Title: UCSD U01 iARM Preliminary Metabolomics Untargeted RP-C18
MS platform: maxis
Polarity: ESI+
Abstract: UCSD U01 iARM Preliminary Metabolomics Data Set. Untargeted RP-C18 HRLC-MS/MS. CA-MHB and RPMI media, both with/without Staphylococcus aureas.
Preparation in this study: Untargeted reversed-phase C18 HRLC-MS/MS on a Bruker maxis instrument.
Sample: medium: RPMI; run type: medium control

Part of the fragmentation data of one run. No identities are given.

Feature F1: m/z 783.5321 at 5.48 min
{185.129, 513}
{198.121, 232}
{227.177, 330}
{229.153, 352}
{298.212, 1000}
{299.213, 323}
{341.176, 255}
{383.297, 241}
{397.277, 286}
{411.296, 563}
{482.331, 261}
{510.364, 464}
{524.380, 290}
{623.439, 353}

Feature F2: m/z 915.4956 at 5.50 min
{217.134, 77}
{229.155, 305}
{245.129, 111}
{261.159, 164}
{286.174, 109}
{289.154, 314}
{383.228, 1000}
{384.230, 234}
{386.206, 119}
{399.202, 84}
{533.274, 90}
{627.349, 260}
{628.355, 110}
{915.497, 140}

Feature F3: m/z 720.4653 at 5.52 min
{169.136, 284}
{229.152, 241}
{244.127, 1000}
{245.113, 630}
{253.224, 332}
{281.221, 740}
{282.223, 217}
{378.268, 266}
{381.212, 272}
{409.204, 312}
{456.272, 200}
{477.339, 292}
{508.269, 203}
{509.275, 219}

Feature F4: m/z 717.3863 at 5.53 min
{169.133, 388}
{170.135, 120}
{197.126, 145}
{244.127, 146}
{245.113, 1000}
{310.138, 258}
{358.212, 118}
{381.210, 368}
{409.207, 466}
{455.265, 206}
{508.276, 195}
{509.276, 129}
{583.322, 375}
{584.324, 153}

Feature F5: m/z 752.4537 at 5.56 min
{154.160, 123}
{230.113, 513}
{231.115, 78}
{263.138, 90}
{283.201, 371}
{284.205, 83}
{311.195, 1000}
{312.198, 221}
{329.181, 104}
{360.191, 85}
{424.279, 814}
{425.282, 237}
{523.347, 427}
{524.348, 68}

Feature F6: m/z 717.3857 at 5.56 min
{169.134, 306}
{217.133, 268}
{229.154, 204}
{245.113, 1000}
{246.115, 259}
{281.222, 196}
{310.137, 214}
{342.180, 257}
{360.190, 224}
{409.206, 415}
{508.270, 438}
{509.286, 222}
{583.323, 347}
{584.322, 352}

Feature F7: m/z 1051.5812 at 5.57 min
{225.158, 142}
{245.114, 237}
{342.181, 125}
{427.261, 83}
{455.264, 271}
{456.268, 103}
{583.323, 756}
{584.325, 240}
{807.477, 259}
{808.475, 158}
{827.428, 1000}
{828.431, 459}
{829.434, 96}
{1051.582, 381}

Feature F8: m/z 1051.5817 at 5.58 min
{225.159, 242}
{245.112, 170}
{342.179, 181}
{427.266, 107}
{455.265, 323}
{456.268, 105}
{583.322, 1000}
{584.326, 333}
{807.479, 332}
{808.481, 166}
{827.430, 998}
{828.431, 484}
{829.434, 165}
{1051.581, 335}

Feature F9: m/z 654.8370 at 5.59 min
{114.092, 747}
{198.112, 589}
{213.159, 1000}
{214.160, 246}
{216.122, 483}
{227.101, 234}
{245.112, 327}
{297.180, 405}
{342.181, 324}
{344.180, 439}
{426.218, 363}
{474.741, 821}
{475.243, 451}
{583.321, 379}

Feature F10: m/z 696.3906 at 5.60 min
{120.081, 154}
{126.055, 114}
{167.118, 102}
{169.138, 117}
{197.129, 147}
{200.138, 514}
{227.101, 101}
{228.133, 129}
{245.112, 1000}
{342.180, 213}
{455.262, 103}
{472.285, 138}
{583.321, 249}
{584.320, 111}

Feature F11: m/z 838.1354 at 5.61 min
{120.084, 85}
{197.126, 182}
{245.112, 1000}
{246.117, 217}
{340.159, 191}
{342.178, 135}
{453.241, 156}
{455.265, 142}
{583.322, 281}
{584.330, 113}
{635.346, 126}
{653.357, 92}
{821.419, 113}
{827.430, 116}

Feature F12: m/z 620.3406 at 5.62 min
{245.114, 76}
{269.937, 81}
{287.947, 79}
{331.951, 116}
{351.958, 126}
{393.971, 240}
{413.975, 173}
{415.972, 125}
{455.988, 262}
{475.991, 180}
{477.988, 387}
{540.006, 1000}
{541.007, 161}
{558.016, 337}

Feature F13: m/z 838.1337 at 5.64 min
{148.059, 129}
{226.119, 167}
{245.111, 1000}
{246.114, 193}
{340.162, 167}
{342.178, 125}
{455.267, 141}
{583.322, 383}
{638.345, 145}
{639.351, 135}
{653.361, 167}
{821.420, 255}
{822.421, 190}
{827.432, 267}

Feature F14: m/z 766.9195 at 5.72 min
{169.133, 562}
{197.128, 289}
{227.101, 259}
{310.138, 260}
{342.180, 206}
{344.181, 774}
{345.182, 194}
{381.212, 494}
{409.207, 1000}
{480.284, 207}
{508.275, 419}
{509.275, 192}
{583.321, 743}
{584.324, 200}

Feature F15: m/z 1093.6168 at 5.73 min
{199.107, 157}
{200.142, 98}
{227.101, 224}
{228.107, 151}
{344.180, 1000}
{345.185, 234}
{472.235, 113}
{472.291, 115}
{583.323, 234}
{584.322, 110}
{865.476, 130}
{926.498, 238}
{927.498, 203}
{1032.616, 141}

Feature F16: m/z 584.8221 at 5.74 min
{140.142, 493}
{183.149, 224}
{197.164, 446}
{204.138, 206}
{213.087, 230}
{217.133, 395}
{230.113, 1000}
{231.115, 242}
{245.124, 217}
{252.132, 210}
{263.137, 232}
{303.208, 684}
{331.201, 415}
{360.189, 240}

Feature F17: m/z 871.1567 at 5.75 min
{199.108, 173}
{227.102, 347}
{229.115, 165}
{247.126, 118}
{340.159, 154}
{342.180, 178}
{344.180, 1000}
{345.186, 275}
{453.245, 251}
{455.268, 152}
{527.281, 314}
{583.320, 416}
{584.324, 173}
{653.358, 208}

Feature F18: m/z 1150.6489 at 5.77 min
{225.159, 212}
{342.179, 177}
{344.180, 166}
{455.264, 368}
{472.239, 135}
{583.322, 1000}
{584.328, 364}
{585.326, 103}
{807.476, 397}
{808.475, 144}
{926.497, 752}
{927.499, 398}
{928.503, 108}
{1150.648, 346}

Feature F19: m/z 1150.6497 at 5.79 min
{225.157, 203}
{342.179, 268}
{344.181, 125}
{427.268, 124}
{455.266, 350}
{472.237, 118}
{583.323, 1000}
{584.323, 460}
{807.471, 319}
{808.474, 209}
{926.498, 878}
{927.503, 458}
{928.502, 125}
{1150.649, 284}

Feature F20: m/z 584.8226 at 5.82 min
{140.143, 312}
{155.080, 179}
{183.150, 195}
{204.138, 149}
{213.088, 245}
{217.136, 129}
{230.113, 1000}
{245.127, 122}
{303.205, 737}
{331.200, 575}
{332.203, 170}
{337.222, 172}
{365.216, 148}
{399.204, 148}

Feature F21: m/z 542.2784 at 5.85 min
{120.082, 236}
{127.087, 286}
{136.076, 838}
{138.127, 604}
{155.082, 769}
{183.150, 492}
{187.108, 309}
{213.085, 1000}
{229.154, 266}
{245.131, 266}
{284.158, 248}
{312.154, 391}
{337.226, 337}
{365.214, 263}

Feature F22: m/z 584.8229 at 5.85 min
{120.081, 202}
{140.144, 231}
{155.084, 274}
{183.146, 275}
{213.086, 222}
{217.133, 239}
{230.112, 1000}
{245.124, 316}
{252.135, 313}
{303.205, 644}
{304.206, 225}
{331.200, 574}
{337.219, 305}
{399.202, 277}

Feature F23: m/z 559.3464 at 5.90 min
{47.927, 120}
{140.144, 342}
{154.162, 158}
{162.093, 160}
{183.148, 159}
{204.139, 907}
{205.118, 128}
{205.140, 330}
{229.156, 993}
{283.152, 121}
{303.204, 1000}
{304.210, 288}
{331.199, 259}
{424.929, 119}

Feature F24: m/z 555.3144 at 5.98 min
{120.081, 382}
{152.148, 260}
{167.121, 267}
{195.115, 210}
{217.134, 360}
{223.180, 558}
{224.182, 250}
{245.113, 1000}
{246.113, 210}
{251.174, 566}
{342.179, 623}
{343.189, 217}
{427.272, 271}
{455.264, 343}

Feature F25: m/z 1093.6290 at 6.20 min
{120.080, 103}
{140.141, 85}
{267.205, 181}
{342.180, 182}
{455.265, 224}
{583.323, 795}
{584.325, 206}
{585.328, 94}
{827.428, 1000}
{828.430, 630}
{829.435, 121}
{849.521, 313}
{850.526, 195}
{1093.630, 297}

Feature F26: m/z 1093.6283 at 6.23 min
{239.210, 157}
{245.111, 138}
{267.207, 121}
{342.174, 184}
{373.162, 191}
{455.263, 199}
{456.270, 163}
{458.265, 123}
{583.319, 679}
{584.327, 367}
{827.428, 1000}
{828.429, 431}
{849.522, 317}
{1093.622, 224}

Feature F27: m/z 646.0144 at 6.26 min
{140.139, 103}
{144.016, 127}
{158.105, 104}
{171.094, 135}
{183.151, 111}
{223.230, 135}
{230.110, 104}
{245.111, 204}
{299.219, 104}
{337.108, 104}
{423.205, 106}
{510.744, 111}
{575.248, 124}
{644.012, 1000}

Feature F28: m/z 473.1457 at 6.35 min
{80.951, 31}
{90.977, 32}
{147.016, 27}
{176.020, 30}
{300.327, 31}
{316.154, 30}
{318.999, 28}
{343.235, 28}
{409.174, 1000}
{410.175, 293}
{411.179, 80}
{417.092, 35}
{418.072, 33}
{473.143, 999}

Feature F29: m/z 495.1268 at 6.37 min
{126.952, 127}
{161.129, 94}
{199.079, 93}
{199.989, 88}
{212.054, 84}
{241.233, 89}
{270.148, 86}
{285.202, 129}
{313.195, 94}
{331.099, 85}
{373.134, 84}
{435.015, 111}
{493.110, 269}
{495.128, 1000}

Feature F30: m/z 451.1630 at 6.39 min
{117.011, 133}
{147.119, 115}
{163.015, 156}
{165.032, 113}
{175.015, 403}
{227.047, 133}
{231.076, 130}
{239.043, 113}
{331.129, 491}
{337.023, 1000}
{338.028, 176}
{387.190, 110}
{393.084, 866}
{394.087, 208}

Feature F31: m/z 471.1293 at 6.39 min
{80.947, 157}
{110.071, 164}
{126.132, 215}
{176.060, 150}
{200.104, 155}
{229.204, 153}
{248.158, 153}
{280.229, 179}
{289.188, 274}
{323.045, 153}
{409.174, 1000}
{409.215, 181}
{451.311, 168}
{471.129, 942}

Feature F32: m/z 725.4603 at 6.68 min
{176.070, 140}
{183.149, 216}
{211.148, 149}
{239.210, 258}
{263.137, 393}
{268.973, 149}
{360.192, 1000}
{361.191, 131}
{362.195, 146}
{367.280, 155}
{375.157, 229}
{459.257, 161}
{622.030, 255}
{644.009, 146}

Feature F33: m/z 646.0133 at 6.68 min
{110.056, 122}
{227.101, 118}
{252.129, 118}
{253.242, 113}
{312.946, 118}
{314.989, 111}
{342.259, 102}
{347.223, 104}
{351.884, 104}
{383.250, 111}
{417.000, 113}
{468.267, 120}
{603.058, 135}
{644.006, 1000}

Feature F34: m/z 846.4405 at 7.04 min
{119.086, 567}
{120.089, 62}
{129.052, 51}
{135.080, 173}
{136.083, 79}
{147.065, 90}
{281.137, 134}
{282.133, 35}
{415.212, 259}
{415.281, 41}
{416.225, 81}
{432.235, 39}
{437.193, 1000}
{438.196, 95}

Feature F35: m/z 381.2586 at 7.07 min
{110.071, 135}
{116.069, 126}
{130.980, 107}
{146.049, 128}
{171.060, 485}
{172.071, 125}
{173.080, 213}
{181.182, 104}
{190.155, 102}
{191.119, 123}
{236.106, 199}
{359.122, 118}
{363.153, 113}
{381.257, 1000}

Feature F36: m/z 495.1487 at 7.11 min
{130.008, 89}
{161.015, 120}
{204.183, 81}
{208.813, 80}
{279.062, 88}
{303.114, 121}
{306.902, 86}
{312.162, 84}
{374.226, 94}
{379.160, 78}
{423.173, 78}
{437.193, 1000}
{438.199, 223}
{439.193, 125}

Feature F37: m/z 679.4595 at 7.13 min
{151.105, 49}
{162.079, 51}
{175.017, 54}
{217.086, 48}
{226.105, 52}
{314.213, 60}
{356.133, 69}
{359.846, 56}
{377.027, 48}
{425.208, 50}
{437.190, 55}
{545.041, 53}
{552.263, 52}
{679.462, 1000}

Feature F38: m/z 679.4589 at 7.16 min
{130.047, 78}
{198.953, 83}
{259.183, 82}
{276.898, 78}
{281.223, 90}
{318.187, 78}
{371.386, 78}
{390.902, 81}
{398.227, 78}
{437.195, 205}
{551.661, 78}
{591.115, 94}
{677.252, 85}
{679.458, 1000}

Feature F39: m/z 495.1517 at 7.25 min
{104.110, 206}
{116.990, 104}
{151.120, 94}
{184.077, 103}
{225.051, 100}
{241.153, 100}
{246.873, 97}
{267.089, 98}
{303.127, 125}
{335.333, 116}
{401.207, 153}
{437.192, 1000}
{438.197, 347}
{439.194, 113}

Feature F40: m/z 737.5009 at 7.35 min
{102.053, 51}
{102.067, 54}
{120.083, 50}
{195.002, 40}
{309.156, 38}
{387.940, 43}
{437.191, 47}
{438.199, 47}
{466.127, 44}
{517.062, 39}
{568.341, 42}
{643.224, 48}
{734.341, 45}
{737.500, 1000}

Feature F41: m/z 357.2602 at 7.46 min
{91.052, 73}
{108.040, 82}
{109.105, 73}
{111.045, 86}
{118.078, 112}
{131.048, 78}
{163.962, 78}
{165.069, 82}
{232.102, 80}
{267.089, 79}
{287.042, 76}
{296.170, 79}
{307.721, 75}
{357.260, 1000}

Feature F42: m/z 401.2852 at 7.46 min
{111.049, 75}
{133.970, 77}
{146.099, 71}
{148.088, 68}
{171.138, 85}
{196.853, 75}
{250.969, 71}
{252.982, 76}
{296.293, 335}
{297.298, 94}
{343.139, 70}
{373.947, 75}
{399.306, 113}
{401.286, 1000}

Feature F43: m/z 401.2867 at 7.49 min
{102.095, 135}
{115.960, 315}
{152.151, 133}
{240.925, 131}
{274.008, 136}
{296.292, 469}
{297.292, 190}
{307.034, 122}
{307.825, 124}
{326.991, 153}
{359.250, 124}
{380.848, 138}
{399.262, 125}
{401.287, 1000}

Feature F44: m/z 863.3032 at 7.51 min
{133.059, 50}
{200.172, 47}
{242.283, 544}
{243.287, 140}
{275.072, 50}
{328.153, 48}
{371.164, 74}
{484.271, 53}
{597.603, 50}
{621.088, 46}
{622.029, 1000}
{622.120, 50}
{622.163, 56}
{623.034, 174}

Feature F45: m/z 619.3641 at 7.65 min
{247.935, 75}
{290.929, 66}
{331.953, 84}
{351.960, 106}
{393.970, 181}
{413.977, 155}
{415.971, 140}
{455.984, 218}
{475.992, 252}
{477.990, 243}
{540.005, 1000}
{541.008, 120}
{558.014, 322}
{619.365, 165}

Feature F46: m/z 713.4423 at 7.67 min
{176.062, 97}
{214.121, 59}
{225.224, 62}
{245.077, 62}
{265.189, 62}
{292.803, 69}
{303.183, 69}
{361.189, 60}
{445.204, 68}
{489.165, 69}
{536.719, 66}
{570.263, 66}
{711.431, 75}
{713.444, 1000}

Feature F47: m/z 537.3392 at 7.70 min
{97.100, 112}
{137.130, 124}
{139.097, 115}
{207.136, 112}
{220.925, 112}
{248.202, 126}
{254.820, 110}
{277.226, 129}
{282.275, 220}
{359.213, 112}
{419.179, 131}
{421.230, 152}
{451.020, 124}
{537.340, 1000}

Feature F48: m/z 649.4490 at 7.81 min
{47.948, 38}
{89.064, 43}
{110.094, 35}
{125.098, 44}
{134.090, 35}
{138.907, 39}
{153.099, 39}
{179.013, 33}
{202.122, 38}
{338.328, 35}
{369.125, 34}
{371.165, 83}
{465.681, 36}
{649.450, 1000}

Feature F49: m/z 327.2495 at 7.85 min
{79.936, 81}
{109.070, 118}
{125.098, 77}
{133.068, 91}
{159.076, 93}
{165.092, 73}
{166.928, 72}
{181.118, 80}
{186.222, 149}
{200.107, 72}
{202.092, 83}
{225.063, 76}
{225.162, 72}
{327.250, 1000}

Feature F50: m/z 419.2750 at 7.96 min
{142.974, 34}
{144.041, 47}
{145.053, 32}
{171.060, 42}
{183.090, 81}
{288.113, 75}
{290.135, 38}
{293.137, 59}
{331.166, 40}
{352.180, 44}
{353.174, 59}
{381.170, 110}
{395.221, 91}
{419.276, 1000}

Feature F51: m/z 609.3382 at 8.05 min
{158.963, 22}
{224.173, 26}
{307.263, 26}
{341.936, 23}
{371.163, 35}
{385.188, 22}
{392.416, 22}
{400.200, 23}
{432.763, 21}
{462.734, 21}
{570.201, 32}
{570.927, 21}
{606.419, 53}
{609.339, 1000}

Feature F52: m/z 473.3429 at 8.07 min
{118.093, 66}
{121.065, 54}
{144.078, 52}
{166.100, 53}
{169.095, 55}
{177.110, 47}
{184.029, 49}
{223.165, 46}
{244.129, 50}
{246.093, 45}
{265.137, 50}
{325.308, 168}
{419.183, 49}
{473.344, 1000}

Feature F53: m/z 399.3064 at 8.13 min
{97.992, 57}
{108.067, 40}
{118.968, 48}
{133.974, 41}
{173.021, 45}
{175.035, 40}
{207.176, 41}
{219.842, 58}
{261.100, 46}
{311.295, 194}
{312.292, 91}
{315.186, 43}
{362.876, 39}
{399.308, 1000}

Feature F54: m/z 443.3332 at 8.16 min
{108.082, 48}
{120.091, 36}
{140.147, 37}
{164.934, 40}
{184.110, 35}
{198.133, 39}
{287.190, 39}
{302.979, 50}
{312.152, 44}
{385.174, 40}
{386.168, 39}
{441.316, 113}
{441.374, 49}
{443.333, 1000}

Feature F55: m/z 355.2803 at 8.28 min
{95.083, 96}
{97.051, 76}
{99.063, 72}
{129.056, 78}
{148.086, 102}
{151.154, 90}
{155.003, 87}
{158.035, 82}
{269.730, 75}
{270.282, 89}
{270.704, 81}
{328.164, 83}
{341.186, 73}
{355.280, 1000}

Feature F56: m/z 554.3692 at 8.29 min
{117.089, 91}
{176.065, 98}
{177.111, 97}
{186.120, 104}
{226.949, 103}
{257.189, 97}
{265.263, 94}
{268.781, 94}
{280.073, 91}
{311.286, 103}
{372.256, 94}
{551.492, 110}
{552.622, 98}
{554.369, 1000}

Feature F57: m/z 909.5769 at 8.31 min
{87.047, 36}
{142.956, 35}
{164.930, 32}
{180.066, 44}
{204.129, 60}
{247.164, 62}
{329.086, 35}
{347.279, 35}
{485.282, 31}
{538.494, 33}
{616.593, 33}
{622.020, 32}
{625.640, 33}
{909.577, 1000}

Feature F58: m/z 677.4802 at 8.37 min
{80.951, 47}
{162.059, 42}
{267.135, 43}
{414.475, 43}
{439.202, 66}
{444.722, 42}
{523.023, 50}
{551.328, 58}
{580.500, 44}
{607.388, 134}
{616.578, 56}
{662.996, 43}
{675.366, 43}
{677.481, 1000}

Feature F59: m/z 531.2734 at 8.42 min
{58.963, 34}
{91.056, 66}
{104.064, 56}
{107.085, 52}
{111.045, 59}
{119.087, 1000}
{120.088, 109}
{133.066, 212}
{134.070, 57}
{135.084, 48}
{178.097, 32}
{199.112, 43}
{263.128, 120}
{529.371, 33}

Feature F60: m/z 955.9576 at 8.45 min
{147.118, 18}
{337.024, 51}
{393.084, 100}
{394.087, 15}
{525.179, 137}
{526.184, 39}
{581.242, 722}
{582.245, 291}
{583.248, 48}
{584.249, 15}
{637.304, 1000}
{638.309, 448}
{639.310, 94}
{640.318, 22}
